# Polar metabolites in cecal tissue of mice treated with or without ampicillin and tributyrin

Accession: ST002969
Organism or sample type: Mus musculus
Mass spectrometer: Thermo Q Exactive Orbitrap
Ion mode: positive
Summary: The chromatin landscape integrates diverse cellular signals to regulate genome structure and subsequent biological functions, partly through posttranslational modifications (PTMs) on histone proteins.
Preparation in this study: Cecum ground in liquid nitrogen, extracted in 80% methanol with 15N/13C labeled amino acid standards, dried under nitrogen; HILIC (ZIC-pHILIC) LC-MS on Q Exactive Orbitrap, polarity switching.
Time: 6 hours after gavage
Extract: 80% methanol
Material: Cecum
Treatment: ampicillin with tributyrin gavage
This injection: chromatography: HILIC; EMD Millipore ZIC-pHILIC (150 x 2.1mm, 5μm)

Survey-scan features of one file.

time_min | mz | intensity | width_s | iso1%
18.61 | 276.832 | 1.1e6 | 19 | 2
18.71 | 122.924 | 2.6e6 | 29 | -
18.77 | 216.868 | 1.1e6 | 12 | -
18.81 | 160.901 | 1.1e7 | 13 | 1
18.84 | 200.894 | 1.5e6 | 13 | -
18.87 | 78.956 | 7.8e6 | 15 | -
18.90 | 144.927 | 1.6e7 | 15 | 1
18.93 | 184.920 | 2.5e6 | 13 | -
18.93 | 250.892 | 1.4e6 | 15 | 3
19.09 | 198.956 | 3.5e6 | 22 | -
19.09 | 236.933 | 2.9e6 | 19 | 2
19.09 | 196.941 | 2.8e6 | 22 | 3
19.09 | 158.964 | 1.8e6 | 24 | 2
19.09 | 296.918 | 1.6e6 | 19 | -
19.09 | 226.951 | 1.1e6 | 22 | 4
19.12 | 128.953 | 5.1e7 | 22 | 1
19.12 | 90.977 | 1.3e7 | 26 | 1
19.12 | 62.982 | 1.0e7 | 26 | -
19.12 | 64.016 | 8.2e6 | 30 | 2
19.12 | 168.946 | 7.9e6 | 22 | 1
19.12 | 234.918 | 4.0e6 | 19 | 2
19.12 | 264.928 | 1.8e6 | 21 | 3
19.12 | 318.900 | 1.2e6 | 19 | 4
19.12 | 274.910 | 1.1e6 | 19 | -
19.12 | 302.905 | 1.0e6 | 19 | 4
19.21 | 147.113 | 1.3e7 | 15 | 7
19.21 | 130.086 | 3.1e6 | 17 | 7
19.21 | 84.081 | 1.2e6 | 15 | 5
19.63 | 175.119 | 7.0e7 | 29 | 6
19.63 | 185.127 | 8.6e6 | 27 | -
19.76 | 212.095 | 4.6e6 | 450 | 8
21.14 | 118.086 | 4.0e6 | 711 | 6
21.14 | 104.070 | 3.9e6 | 462 | 5
22.66 | 188.176 | 6.4e6 | 44 | -
25.21 | 100.112 | 1.7e6 | 524 | -
26.24 | 90.091 | 1.3e6 | 532 | -
26.80 | 88.112 | 1.1e6 | 483 | 6
26.90 | 276.196 | 1.6e6 | 14 | 17
